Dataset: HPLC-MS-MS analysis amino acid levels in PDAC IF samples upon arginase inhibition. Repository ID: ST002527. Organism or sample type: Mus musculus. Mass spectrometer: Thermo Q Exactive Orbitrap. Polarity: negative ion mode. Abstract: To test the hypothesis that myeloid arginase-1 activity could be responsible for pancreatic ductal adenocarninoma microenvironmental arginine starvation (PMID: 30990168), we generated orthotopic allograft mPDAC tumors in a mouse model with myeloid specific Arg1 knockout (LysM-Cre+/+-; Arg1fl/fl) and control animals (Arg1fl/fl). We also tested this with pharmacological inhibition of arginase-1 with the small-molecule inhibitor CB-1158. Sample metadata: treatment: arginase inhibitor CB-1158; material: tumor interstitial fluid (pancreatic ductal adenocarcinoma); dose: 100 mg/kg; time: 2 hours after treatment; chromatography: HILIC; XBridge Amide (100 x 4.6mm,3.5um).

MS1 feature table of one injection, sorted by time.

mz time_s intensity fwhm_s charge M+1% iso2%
196.995 346 2.6e4 20 - - -
299.259 346 2.1e4 6 - - -
127.004 347 3.2e4 16 - - -
129.031 347 2.6e4 7 - - -
175.061 347 2.5e4 13 - - -
166.023 347 2.1e4 14 - - -
186.056 349 1.1e5 13 - - -
159.030 349 8.4e4 22 - - -
384.248 350 1.3e5 16 - - -
221.067 350 8.9e4 26 - - -
199.019 350 7.5e4 14 - - -
460.284 350 6.8e4 9 - - -
284.056 350 6.8e4 13 - - -
295.053 350 5.6e4 11 - - -
357.131 350 3.6e4 7 - - -
320.175 350 3.3e4 6 - - -
274.020 350 2.9e4 12 - - -
189.114 350 2.7e4 11 - - -
215.093 350 2.7e4 12 - - -
200.129 351 6.5e5 10 1 10 -
197.022 351 2.7e5 16 - - -
219.015 351 2.3e5 36 - - -
211.134 351 1.9e5 16 1 14 -
293.055 351 1.8e5 14 - - -
263.041 351 1.7e5 17 - - -
339.073 351 1.2e5 10 - - -
374.146 351 1.0e5 7 - - -
300.200 351 7.2e4 9 - - -
308.100 351 5.1e4 11 - - -
185.004 351 3.7e4 19 - - -
120.032 351 3.4e4 30 - - -
157.014 351 3.3e4 13 - - -
97.041 351 2.8e4 30 - - -
126.056 351 2.6e4 22 - - -
159.992 351 2.6e4 11 - - -
233.042 351 2.1e4 14 - - -
165.056 353 5.8e5 13 1 10 -
147.066 353 8.5e4 16 - - -
149.025 353 6.0e4 19 - - -
192.023 353 3.5e4 25 - - -
193.072 353 2.3e4 10 - - -
306.159 353 2.2e4 6 - - -
127.051 354 3.0e4 38 - - -
100.040 354 1.9e4 9 - - -
480.310 356 6.5e5 7 1 22 -
257.078 356 8.2e4 16 - - -
125.900 356 7.9e4 10 - - -
337.005 356 5.0e4 11 - - -
339.002 356 4.6e4 11 - - -
331.115 356 2.8e4 9 - - -
243.124 356 2.2e4 11 - - -
369.229 357 3.7e5 20 1 24 -
179.035 357 3.2e5 11 1 17 -
478.295 357 2.3e5 7 1 27 -
298.185 357 1.7e5 9 - - -
151.051 357 1.0e5 13 - - -
371.157 357 9.7e4 14 - - -
304.079 357 8.6e4 13 - - -
192.083 357 8.2e4 23 - - -
211.073 357 7.7e4 11 - - -
136.041 357 7.7e4 16 - - -
466.331 357 6.6e4 7 - - -
287.088 357 5.6e4 11 - - -
173.046 357 4.8e4 19 - - -
299.223 357 4.2e4 11 - - -
345.156 357 4.2e4 6 - - -
107.050 357 3.9e4 14 - - -
187.028 357 2.9e4 7 - - -
217.012 357 2.6e4 25 - - -
121.014 357 2.4e4 7 - - -
267.072 357 2.1e4 13 - - -
452.279 359 5.9e5 6 1 24 -
353.234 359 4.9e5 9 1 22 -
198.114 359 4.6e5 10 1 13 -
157.087 359 4.2e5 11 1 8 -
476.279 359 3.2e5 9 1 23 -
347.026 359 1.4e5 32 - - -
151.040 359 1.3e5 16 - - -
295.046 359 8.4e4 10 - - -
365.247 359 7.7e4 11 - - -
403.307 359 7.1e4 9 - - -
177.165 359 6.0e4 9 - - -
61.020 359 5.3e4 9 - - -
401.311 359 5.2e4 16 - - -
199.098 359 5.1e4 20 - - -
389.211 359 4.9e4 7 - - -
415.140 359 4.9e4 7 - - -
417.352 359 4.4e4 36 - - -
417.294 359 4.3e4 37 - - -
327.233 359 3.9e4 46 - - -
417.346 359 3.4e4 11 - - -
229.144 360 1.8e5 10 - - -
178.067 360 1.5e5 14 - - -
185.075 360 1.3e5 14 - - -
438.300 360 9.6e4 6 - - -
439.226 360 9.3e4 7 - - -
437.228 360 9.2e4 7 - - -
185.082 360 8.5e4 17 - - -
189.004 360 7.3e4 19 - - -
99.045 360 3.3e4 43 - - -
451.271 360 3.3e4 6 - - -
148.062 360 2.5e4 17 - - -
111.015 361 2.8e5 12 - - -
357.142 361 1.7e5 11 - - -
353.111 361 7.9e4 10 - - -
473.218 361 3.5e4 13 - - -
240.972 361 3.3e4 14 - - -
193.023 363 2.9e5 13 - - -
208.996 363 2.3e5 12 - - -
285.037 363 1.9e5 16 - - -
309.207 363 1.7e5 13 1 19 -
297.207 363 1.5e5 13 - - -
135.012 363 1.4e5 9 - - -
213.826 363 1.0e5 23 - - -
184.953 363 8.2e4 12 - - -
272.169 363 6.5e4 6 - - -
261.003 363 6.4e4 9 - - -
377.270 363 6.1e4 14 - - -
361.203 363 5.7e4 7 - - -
186.114 363 5.7e4 19 - - -
113.036 363 4.7e4 17 - - -
186.950 363 3.3e4 7 - - -
154.058 363 3.1e4 39 - - -
192.944 364 3.7e5 10 - - -
146.997 364 2.9e5 10 - - -
169.850 364 2.0e5 16 - - -
101.061 364 1.4e5 20 - - -
180.842 364 1.4e5 12 - - -
148.994 364 9.2e4 10 - - -
168.979 364 8.8e4 9 - - -
211.827 364 8.4e4 24 - - -
269.009 364 8.2e4 9 - - -
156.998 364 7.8e4 19 - - -
125.900 364 7.6e4 13 - - -
61.020 364 6.2e4 32 - - -
254.922 364 5.9e4 13 - - -
279.946 364 5.9e4 14 - - -
270.738 364 4.9e4 12 - - -
150.056 364 4.5e4 40 - - -
80.937 364 4.0e4 12 - - -
78.938 364 3.9e4 10 - - -
170.976 364 2.6e4 7 - - -
112.017 366 4.5e5 12 - - -
190.946 366 3.6e5 9 - - -
273.053 366 7.2e4 7 - - -
91.055 366 6.0e4 13 - - -
162.920 366 5.1e4 12 - - -
230.900 366 3.4e4 7 - - -
212.928 366 3.2e4 7 - - -
111.052 367 1.4e5 9 - - -
167.852 367 1.3e5 16 - - -
154.849 367 1.1e5 13 - - -
152.851 367 8.4e4 13 - - -
111.143 367 6.5e4 12 - - -
184.823 367 6.3e4 6 - - -
163.897 367 3.7e4 7 - - -
140.873 367 3.4e4 10 - - -
204.067 369 8.0e5 9 1 10 -
285.207 369 2.4e5 9 1 22 -
319.005 369 2.3e5 7 - - -
138.875 369 1.6e5 10 - - -
182.825 369 1.4e5 9 - - -
136.878 369 1.3e5 13 - - -
255.965 369 1.1e5 13 - - -
266.741 369 1.1e5 16 - - -
268.739 369 1.1e5 16 - - -
226.956 369 9.1e4 13 - - -
275.055 369 8.8e4 10 - - -
180.827 369 7.6e4 7 - - -
296.929 369 6.9e4 6 - - -
254.919 369 6.9e4 13 - - -
329.138 369 6.7e4 6 - - -
198.799 369 6.6e4 10 - - -
215.825 369 6.5e4 27 - - -
254.947 369 6.3e4 12 - - -
228.954 369 6.2e4 17 - - -
160.922 369 6.0e4 13 - - -
171.848 369 5.6e4 16 - - -
178.894 369 5.6e4 14 - - -
156.984 369 5.4e4 43 - - -
176.896 369 5.3e4 16 - - -
294.931 369 4.7e4 7 - - -
218.896 369 3.9e4 6 - - -
156.847 369 3.8e4 7 - - -
307.191 369 3.3e4 12 - - -
200.797 369 3.2e4 7 - - -
140.972 369 2.7e4 6 - - -
174.056 370 2.9e5 10 - - -
254.882 370 2.4e5 12 - - -
130.066 370 2.3e5 9 - - -
269.962 370 2.2e5 13 - - -
295.192 370 2.0e5 10 - - -
271.960 370 1.9e5 13 - - -
236.093 370 1.7e5 9 - - -
222.765 370 1.6e5 13 - - -
224.763 370 1.3e5 13 - - -
286.066 370 1.0e5 9 - - -
253.967 370 1.0e5 14 - - -
288.064 370 9.9e4 9 - - -
218.952 370 9.1e4 16 - - -
